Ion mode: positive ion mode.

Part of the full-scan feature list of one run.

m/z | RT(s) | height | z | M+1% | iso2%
514.5 | 4192 | 5.9e5 | - | - | -
885.0 | 4192 | 4.5e5 | 1 | 73 | -
755.4 | 4192 | 4.4e5 | - | - | -
518.7 | 4195 | 1.2e7 | - | - | -
838.8 | 4195 | 8.1e5 | - | - | -
552.0 | 4195 | 7.4e5 | - | - | -
619.3 | 4195 | 5.2e5 | - | - | -
840.4 | 4195 | 4.6e5 | - | - | -
390.1 | 4195 | 4.6e5 | - | - | -
428.4 | 4195 | 4.3e5 | - | - | -
751.8 | 4198 | 1.3e7 | - | - | -
581.0 | 4198 | 1.0e6 | - | - | -
550.0 | 4198 | 9.6e5 | - | - | -
786.0 | 4198 | 7.9e5 | - | - | -
543.0 | 4198 | 6.8e5 | - | - | -
563.4 | 4198 | 5.6e5 | - | - | -
1018.5 | 4198 | 5.6e5 | - | - | -
606.7 | 4198 | 5.5e5 | - | - | -
763.2 | 4198 | 5.3e5 | - | - | -
712.5 | 4198 | 5.1e5 | - | - | -
532.4 | 4198 | 5.0e5 | - | - | -
583.5 | 4198 | 4.9e5 | - | - | -
645.3 | 4198 | 4.5e5 | - | - | -
555.5 | 4198 | 4.3e5 | - | - | -
513.6 | 4201 | 2.3e6 | - | - | -
553.0 | 4201 | 7.9e5 | - | - | -
536.3 | 4201 | 6.3e5 | - | - | -
615.4 | 4201 | 5.6e5 | - | - | -
999.3 | 4201 | 5.2e5 | - | - | -
761.6 | 4201 | 5.1e5 | 1 | 74 | -
1501.9 | 4201 | 4.9e5 | - | - | -
806.4 | 4201 | 4.5e5 | - | - | -
776.9 | 4203 | 2.4e6 | - | - | -
550.6 | 4203 | 7.9e5 | - | - | -
389.1 | 4203 | 7.6e5 | - | - | -
681.6 | 4203 | 5.2e5 | - | - | -
609.5 | 4203 | 5.1e5 | - | - | -
538.8 | 4203 | 5.1e5 | - | - | -
631.2 | 4203 | 4.7e5 | 1 | 57 | -
642.0 | 4203 | 4.6e5 | - | - | -
548.6 | 4203 | 4.6e5 | - | - | -
763.9 | 4203 | 4.4e5 | - | - | -
537.6 | 4205 | 8.8e5 | - | - | -
542.2 | 4205 | 7.1e5 | - | - | -
575.7 | 4205 | 6.4e5 | - | - | -
566.3 | 4205 | 5.1e5 | - | - | -
605.6 | 4205 | 4.9e5 | - | - | -
883.8 | 4205 | 4.8e5 | - | - | -
608.5 | 4205 | 4.6e5 | - | - | -
781.3 | 4205 | 4.5e5 | - | - | -
531.1 | 4205 | 4.5e5 | - | - | -
835.0 | 4205 | 4.3e5 | - | - | -
603.0 | 4208 | 5.7e5 | - | - | -
553.7 | 4208 | 5.4e5 | - | - | -
574.8 | 4208 | 5.0e5 | - | - | -
564.1 | 4208 | 4.7e5 | - | - | -
827.8 | 4208 | 4.6e5 | - | - | -
629.0 | 4208 | 4.4e5 | - | - | -
1000.1 | 4210 | 1.6e6 | 1 | 31 | -
672.0 | 4210 | 6.3e5 | - | - | -
572.2 | 4210 | 5.7e5 | - | - | -
884.4 | 4210 | 4.5e5 | - | - | -
637.9 | 4210 | 4.3e5 | - | - | -
389.4 | 4213 | 7.2e5 | - | - | -
1015.6 | 4213 | 6.6e5 | - | - | -
606.3 | 4213 | 5.8e5 | - | - | -
571.1 | 4213 | 5.1e5 | - | - | -
500.9 | 4213 | 5.1e5 | - | - | -
635.5 | 4213 | 4.8e5 | - | - | -
567.8 | 4213 | 4.5e5 | - | - | -
568.7 | 4213 | 4.3e5 | - | - | -
519.7 | 4215 | 5.5e6 | - | - | -
838.4 | 4215 | 1.4e6 | - | - | -
557.2 | 4215 | 1.3e6 | - | - | -
551.4 | 4215 | 8.7e5 | - | - | -
544.3 | 4215 | 4.3e5 | - | - | -
753.6 | 4218 | 7.4e5 | 1 | 35 | -
613.3 | 4218 | 7.2e5 | - | - | -
541.6 | 4218 | 5.8e5 | - | - | -
607.4 | 4218 | 5.0e5 | - | - | -
427.4 | 4221 | 8.1e5 | - | - | -
559.0 | 4221 | 5.5e5 | 1 | 55 | -
602.5 | 4221 | 4.4e5 | - | - | -
920.1 | 4224 | 5.2e5 | 1 | 47 | -
779.2 | 4227 | 9.5e5 | - | - | -
581.2 | 4227 | 4.6e5 | - | - | -
752.3 | 4229 | 3.0e6 | - | - | -
893.4 | 4229 | 2.2e6 | - | - | -
671.0 | 4229 | 2.1e6 | - | - | -
613.9 | 4229 | 1.5e6 | - | - | -
520.7 | 4229 | 1.0e6 | - | - | -
610.6 | 4229 | 5.3e5 | - | - | -
838.1 | 4229 | 5.2e5 | - | - | -
614.2 | 4232 | 1.6e6 | - | - | -
549.5 | 4232 | 4.4e5 | - | - | -
616.0 | 4235 | 5.3e5 | - | - | -
712.5 | 4235 | 4.7e5 | - | - | -
550.6 | 4238 | 6.1e5 | - | - | -
597.9 | 4238 | 4.4e5 | - | - | -
999.8 | 4241 | 9.0e5 | - | - | -
877.6 | 4241 | 6.3e5 | - | - | -
572.6 | 4241 | 4.4e5 | - | - | -
893.2 | 4243 | 1.7e6 | - | - | -
615.1 | 4243 | 9.1e5 | - | - | -
609.1 | 4243 | 5.1e5 | - | - | -
562.3 | 4243 | 4.4e5 | - | - | -
753.2 | 4246 | 8.8e5 | - | - | -
613.2 | 4246 | 5.6e5 | - | - | -
838.5 | 4246 | 5.5e5 | - | - | -
714.6 | 4246 | 5.5e5 | - | - | -
893.9 | 4249 | 1.6e6 | - | - | -
592.1 | 4254 | 5.2e5 | - | - | -
551.8 | 4257 | 4.9e5 | - | - | -
586.3 | 4260 | 7.1e5 | - | - | -
592.9 | 4263 | 5.5e5 | - | - | -
542.0 | 4263 | 4.2e5 | - | - | -
877.1 | 4266 | 1.3e6 | 1 | 44 | -
614.7 | 4269 | 6.5e5 | - | - | -
514.3 | 4269 | 5.2e5 | - | - | -
742.5 | 4269 | 5.1e5 | 1 | 72 | -
892.5 | 4269 | 4.6e5 | - | - | -
607.3 | 4269 | 4.3e5 | - | - | -
752.3 | 4272 | 2.2e6 | - | - | -
518.0 | 4272 | 1.1e6 | - | - | -
604.0 | 4272 | 6.5e5 | - | - | -
894.2 | 4275 | 5.8e5 | 1 | 26 | -
876.6 | 4278 | 9.1e5 | - | - | -
877.6 | 4280 | 9.8e5 | 1 | 18 | -
893.8 | 4283 | 8.6e5 | - | - | -
628.8 | 4283 | 4.6e5 | - | - | -
603.0 | 4286 | 1.0e6 | - | - | -
876.1 | 4291 | 6.9e5 | - | - | -
590.0 | 4291 | 6.1e5 | - | - | -
602.6 | 4299 | 6.7e5 | - | - | -
518.4 | 4305 | 2.2e6 | - | - | -
777.7 | 4322 | 5.4e5 | 1 | 67 | -
519.4 | 4342 | 4.3e5 | - | - | -
750.4 | 4375 | 4.6e5 | - | - | -
586.4 | 4378 | 1.8e6 | - | - | -
781.4 | 4384 | 5.7e5 | - | - | -
590.0 | 4405 | 1.5e6 | - | - | -
589.4 | 4414 | 6.6e5 | - | - | -
372.1 | 4477 | 1.1e6 | - | - | -
649.5 | 4543 | 4.6e5 | - | - | -
764.6 | 4546 | 8.1e5 | 1 | 38 | -
765.2 | 4549 | 6.7e5 | 1 | 24 | -
834.3 | 4597 | 4.8e5 | - | - | -
528.3 | 4647 | 4.3e5 | 1 | 38 | -
791.4 | 4690 | 5.8e5 | 1 | 16 | 8
790.5 | 4693 | 7.1e5 | - | - | -
791.0 | 4697 | 6.1e5 | - | - | -
790.3 | 4700 | 4.8e5 | - | - | -
984.4 | 4755 | 4.4e5 | - | - | -
849.6 | 4792 | 5.3e5 | - | - | -
677.5 | 4798 | 1.2e6 | - | - | -
850.0 | 4798 | 9.0e5 | - | - | -
850.4 | 4800 | 7.4e5 | - | - | -
680.3 | 4806 | 3.7e6 | - | - | -
652.1 | 4982 | 5.5e5 | - | - | -
850.2 | 5009 | 6.6e5 | - | - | -
677.6 | 5009 | 4.9e5 | 1 | 26 | -
680.4 | 5012 | 1.9e6 | - | - | -
750.5 | 5067 | 7.2e5 | - | - | -
600.8 | 5079 | 5.0e5 | - | - | -
693.1 | 5132 | 7.6e5 | 1 | 34 | 11
693.6 | 5141 | 6.4e5 | 1 | 20 | -
835.9 | 5220 | 7.9e5 | - | - | -
718.6 | 5229 | 7.5e5 | - | - | -
419.1 | 5241 | 4.7e5 | - | - | -
435.9 | 5262 | 7.6e5 | - | - | -
718.8 | 5332 | 1.6e6 | - | - | -
372.1 | 5401 | 9.9e5 | 1 | 21 | -
355.1 | 5401 | 5.0e5 | - | - | -
404.1 | 5466 | 4.3e6 | 1 | 24 | 5
915.2 | 5559 | 2.0e6 | - | - | -
761.4 | 5959 | 4.7e5 | - | - | -
763.7 | 5975 | 4.6e5 | 1 | 8 | -
811.7 | 6154 | 1.9e6 | - | - | -
946.2 | 6157 | 1.4e6 | - | - | -
803.6 | 6160 | 8.3e6 | - | - | -
811.1 | 6160 | 1.2e6 | - | - | -
946.7 | 6163 | 2.1e6 | - | - | -
1124.9 | 6163 | 8.3e5 | - | - | -
945.8 | 6163 | 7.0e5 | - | - | -
1124.4 | 6166 | 1.4e6 | 1 | 18 | 3
936.7 | 6166 | 7.0e5 | - | - | -
801.3 | 6172 | 4.6e5 | - | - | -
937.3 | 6175 | 7.4e6 | - | - | -
1124.3 | 6178 | 1.1e6 | - | - | -
811.9 | 6224 | 4.3e5 | - | - | -
354.0 | 6273 | 5.5e5 | - | - | -
811.8 | 6279 | 7.9e5 | - | - | -
803.2 | 6282 | 6.6e5 | - | - | -
946.2 | 6282 | 5.7e5 | - | - | -
803.8 | 6294 | 3.9e6 | - | - | -
432.1 | 6294 | 1.7e6 | 1 | 28 | 6
1006.0 | 6294 | 5.3e5 | 1 | 17 | -
937.5 | 6297 | 5.4e6 | - | - | -
946.9 | 6297 | 1.2e6 | - | - | -
1124.7 | 6297 | 1.1e6 | 1 | 7 | -
811.2 | 6297 | 6.1e5 | - | - | -
936.8 | 6300 | 6.0e5 | - | - | -
896.7 | 6331 | 5.9e5 | 1 | 7 | -
896.8 | 6334 | 4.7e5 | 1 | 9 | -
930.6 | 6372 | 5.4e5 | - | - | -
1124.8 | 6449 | 7.3e5 | - | - | -
1124.4 | 6452 | 7.4e5 | - | - | -
928.0 | 6470 | 5.4e6 | - | - | -
1113.3 | 6470 | 3.0e6 | - | - | -
1123.8 | 6470 | 4.4e5 | - | - | -
803.7 | 6470 | 4.3e5 | - | - | -
432.0 | 6473 | 1.1e6 | - | - | -
936.6 | 6473 | 9.0e5 | - | - | -
927.3 | 6476 | 7.7e5 | - | - | -
937.4 | 6544 | 1.1e6 | - | - | -
928.2 | 6557 | 3.4e6 | - | - | -
936.9 | 6557 | 6.8e5 | - | - | -
937.8 | 6557 | 6.6e5 | - | - | -
434.2 | 6743 | 7.1e5 | - | - | -
514.1 | 6743 | 7.0e5 | - | - | -
441.7 | 6743 | 6.3e5 | - | - | -
432.1 | 6751 | 1.3e7 | 1 | 23 | -
845.9 | 6751 | 4.9e6 | 1 | 51 | 18
415.2 | 6751 | 2.0e6 | 1 | 30 | -
441.8 | 6751 | 1.4e6 | - | - | -
443.3 | 6751 | 1.1e6 | - | - | -
460.3 | 6751 | 1.1e6 | - | - | -
648.9 | 6751 | 5.4e5 | - | - | -
437.3 | 6751 | 5.2e5 | 1 | 31 | -
650.2 | 6751 | 5.0e5 | - | - | -
528.1 | 6751 | 4.8e5 | 1 | 45 | -
621.7 | 6751 | 4.2e5 | 1 | 28 | -
444.1 | 6760 | 6.8e5 | 1 | 38 | -
855.6 | 6763 | 4.3e5 | - | - | -
651.3 | 6766 | 4.7e5 | - | - | -
404.1 | 6841 | 1.5e6 | 1 | 25 | 6
387.3 | 6841 | 8.4e5 | - | - | -
432.1 | 7088 | 1.3e6 | - | - | -
414.1 | 7417 | 7.3e5 | - | - | -
460.2 | 7445 | 1.9e6 | 1 | 28 | -
371.4 | 7454 | 6.6e5 | - | - | -
628.2 | 7459 | 6.8e5 | - | - | -
511.4 | 7477 | 4.8e5 | 1 | 46 | -
362.2 | 7492 | 5.1e5 | 1 | 39 | -
415.3 | 7495 | 4.3e5 | - | - | -
405.9 | 7507 | 1.7e6 | - | - | -
537.3 | 7507 | 8.5e5 | - | - | -
388.6 | 7507 | 7.4e5 | - | - | -
400.4 | 7507 | 5.0e5 | - | - | -
488.4 | 7509 | 2.2e6 | 1 | 31 | 9
444.4 | 7509 | 1.2e6 | 1 | 42 | -
576.5 | 7512 | 2.6e6 | 1 | 32 | -
532.5 | 7512 | 2.3e6 | 1 | 35 | 10
620.5 | 7512 | 1.7e6 | 1 | 50 | 19
664.6 | 7512 | 1.2e6 | 1 | 53 | -
708.6 | 7512 | 1.0e6 | 1 | 47 | 21
392.2 | 7512 | 8.0e5 | 1 | 36 | 17
375.3 | 7512 | 8.0e5 | - | - | -
752.5 | 7514 | 6.6e5 | 1 | 45 | -
399.4 | 7514 | 6.5e5 | - | - | -
358.5 | 7519 | 2.2e6 | 1 | 31 | -
408.1 | 7519 | 6.8e5 | - | - | -
389.0 | 7519 | 6.7e5 | - | - | -
355.3 | 7519 | 4.3e5 | - | - | -
390.2 | 7521 | 3.0e6 | 1 | 37 | -
373.3 | 7521 | 1.1e6 | - | - | -
405.3 | 7521 | 9.1e5 | - | - | -
406.9 | 7521 | 8.2e5 | - | - | -
578.6 | 7521 | 7.6e5 | - | - | -
656.3 | 7521 | 7.5e5 | 1 | 52 | -
374.3 | 7521 | 6.3e5 | - | - | -
652.9 | 7521 | 5.3e5 | - | - | -
580.5 | 7521 | 4.8e5 | - | - | -
563.3 | 7524 | 4.1e6 | 1 | 56 | -
920.3 | 7524 | 1.3e6 | - | - | -
630.0 | 7524 | 7.2e5 | - | - | -
565.4 | 7527 | 4.7e6 | - | - | -
567.4 | 7527 | 2.1e6 | - | - | -
396.1 | 7527 | 7.8e5 | - | - | -
556.9 | 7527 | 5.6e5 | - | - | -
875.6 | 7527 | 5.4e5 | - | - | -
631.9 | 7527 | 4.4e5 | - | - | -
633.9 | 7529 | 7.9e5 | - | - | -
850.9 | 7529 | 6.5e5 | - | - | -
632.9 | 7529 | 5.9e5 | - | - | -
659.6 | 7529 | 5.6e5 | - | - | -
661.5 | 7529 | 5.1e5 | - | - | -
759.2 | 7529 | 4.8e5 | - | - | -
757.9 | 7529 | 4.5e5 | - | - | -
1289.7 | 7529 | 4.4e5 | 1 | 57 | -
739.9 | 7532 | 5.0e6 | 1 | 28 | 15
766.7 | 7532 | 3.0e6 | - | - | -
502.4 | 7532 | 2.9e6 | 1 | 44 | 9
767.7 | 7532 | 2.4e6 | 1 | 35 | 14
919.4 | 7532 | 1.4e6 | - | - | -
854.6 | 7532 | 1.1e6 | - | - | -
739.2 | 7532 | 9.3e5 | - | - | -
485.3 | 7532 | 7.6e5 | - | - | -
1145.1 | 7532 | 6.4e5 | - | - | -
898.7 | 7532 | 5.8e5 | - | - | -
428.2 | 7532 | 4.6e5 | - | - | -
511.3 | 7534 | 2.4e7 | 1 | 34 | 7
678.6 | 7534 | 3.9e6 | 1 | 39 | 12
634.6 | 7534 | 3.4e6 | 1 | 43 | -
590.5 | 7534 | 3.4e6 | 1 | 34 | 20
722.6 | 7534 | 2.8e6 | 1 | 40 | 15
546.5 | 7534 | 2.5e6 | 1 | 27 | 17
810.6 | 7534 | 1.8e6 | - | - | -
458.4 | 7534 | 1.8e6 | 1 | 30 | 11
636.8 | 7534 | 1.2e6 | - | - | -
414.4 | 7534 | 1.0e6 | 1 | 32 | -
891.6 | 7534 | 7.7e5 | - | - | -
793.4 | 7534 | 7.6e5 | 1 | 41 | -
705.4 | 7534 | 6.7e5 | 1 | 59 | -
699.4 | 7534 | 5.9e5 | 1 | 63 | -
529.6 | 7534 | 5.3e5 | 1 | 52 | -
428.7 | 7534 | 5.0e5 | - | - | -
749.6 | 7534 | 5.0e5 | 1 | 74 | -
436.7 | 7534 | 4.8e5 | - | - | -
1173.7 | 7534 | 4.5e5 | - | - | -
472.3 | 7534 | 4.5e5 | - | - | -
688.2 | 7534 | 4.4e5 | - | - | -
892.3 | 7537 | 4.9e6 | 1 | 50 | 19
546.6 | 7537 | 1.9e6 | 1 | 36 | 23
617.2 | 7537 | 6.1e5 | - | - | -
551.7 | 7537 | 5.6e5 | - | - | -
651.8 | 7537 | 4.7e5 | - | - | -
1143.8 | 7537 | 4.5e5 | 1 | 105 | -
539.4 | 7539 | 1.1e7 | 1 | 37 | 10
637.4 | 7539 | 3.5e6 | 1 | 46 | -
568.5 | 7539 | 1.2e6 | 1 | 42 | -
600.4 | 7539 | 1.2e6 | 1 | 29 | -
468.5 | 7539 | 9.5e5 | 1 | 33 | -
644.5 | 7539 | 7.5e5 | 1 | 53 | -
424.4 | 7539 | 7.0e5 | 1 | 32 | -
557.6 | 7539 | 6.1e5 | 1 | 38 | -
1146.0 | 7539 | 4.6e5 | - | - | -
583.3 | 7539 | 4.3e5 | - | - | -
849.9 | 7541 | 1.2e6 | - | - | -
848.8 | 7541 | 1.1e6 | - | - | -
921.4 | 7541 | 1.1e6 | 1 | 64 | -
479.0 | 7541 | 5.5e5 | - | - | -
582.5 | 7541 | 5.3e5 | - | - | -
610.2 | 7544 | 5.7e6 | - | - | -
702.0 | 7544 | 8.2e5 | - | - | -
776.0 | 7544 | 6.9e5 | - | - | -
687.2 | 7544 | 5.4e5 | - | - | -
847.1 | 7544 | 5.3e5 | - | - | -
773.2 | 7544 | 5.1e5 | - | - | -
525.3 | 7544 | 4.7e5 | - | - | -
611.2 | 7547 | 3.7e6 | - | - | -
684.2 | 7547 | 1.7e6 | - | - | -
593.0 | 7547 | 1.1e6 | 1 | 62 | -
558.0 | 7547 | 8.0e5 | - | - | -
630.0 | 7547 | 7.9e5 | - | - | -
777.1 | 7547 | 6.1e5 | 1 | 77 | -
560.4 | 7547 | 5.1e5 | - | - | -
584.3 | 7547 | 4.7e5 | - | - | -
774.5 | 7547 | 4.7e5 | - | - | -
604.8 | 7547 | 4.3e5 | - | - | -
479.9 | 7550 | 3.5e6 | 1 | 42 | 26
612.2 | 7550 | 3.1e6 | 1 | 46 | -
847.8 | 7550 | 1.6e6 | 1 | 70 | -
462.9 | 7550 | 1.2e6 | - | - | -
629.0 | 7550 | 1.1e6 | - | - | -
800.1 | 7550 | 7.5e5 | - | - | -
595.0 | 7550 | 6.7e5 | - | - | -
482.9 | 7550 | 6.6e5 | 1 | 43 | -
463.9 | 7550 | 6.5e5 | - | - | -
758.2 | 7550 | 6.5e5 | - | - | -
559.2 | 7550 | 6.3e5 | - | - | -
668.0 | 7550 | 5.8e5 | 1 | 63 | -
352.5 | 7550 | 5.8e5 | - | - | -
586.3 | 7550 | 5.7e5 | - | - | -
949.9 | 7550 | 5.6e5 | - | - | -
580.1 | 7550 | 5.0e5 | - | - | -
551.3 | 7550 | 4.8e5 | - | - | -
917.7 | 7550 | 4.6e5 | - | - | -
668.9 | 7550 | 4.6e5 | - | - | -
596.1 | 7550 | 4.5e5 | - | - | -
633.7 | 7550 | 4.4e5 | - | - | -
537.3 | 7552 | 2.0e7 | 1 | 39 | -
628.0 | 7552 | 1.3e6 | - | - | -
685.2 | 7552 | 1.2e6 | - | - | -
873.7 | 7552 | 1.2e6 | 1 | 88 | -
686.2 | 7552 | 1.0e6 | - | - | -
799.3 | 7552 | 7.6e5 | - | - | -
773.8 | 7552 | 7.1e5 | - | - | -
948.1 | 7552 | 6.4e5 | 1 | 62 | -
704.0 | 7552 | 5.3e5 | 1 | 62 | -
427.4 | 7552 | 4.8e5 | - | - | -
353.5 | 7552 | 4.5e5 | - | - | -
563.4 | 7555 | 1.5e7 | 1 | 40 | -
565.3 | 7555 | 7.7e6 | 1 | 42 | -
918.2 | 7555 | 2.0e6 | - | - | -
875.9 | 7555 | 1.2e6 | 1 | 67 | -
799.7 | 7555 | 9.6e5 | 1 | 70 | -
631.0 | 7555 | 5.2e5 | - | - | -
819.4 | 7555 | 5.0e5 | - | - | -
923.4 | 7555 | 4.8e5 | - | - | -
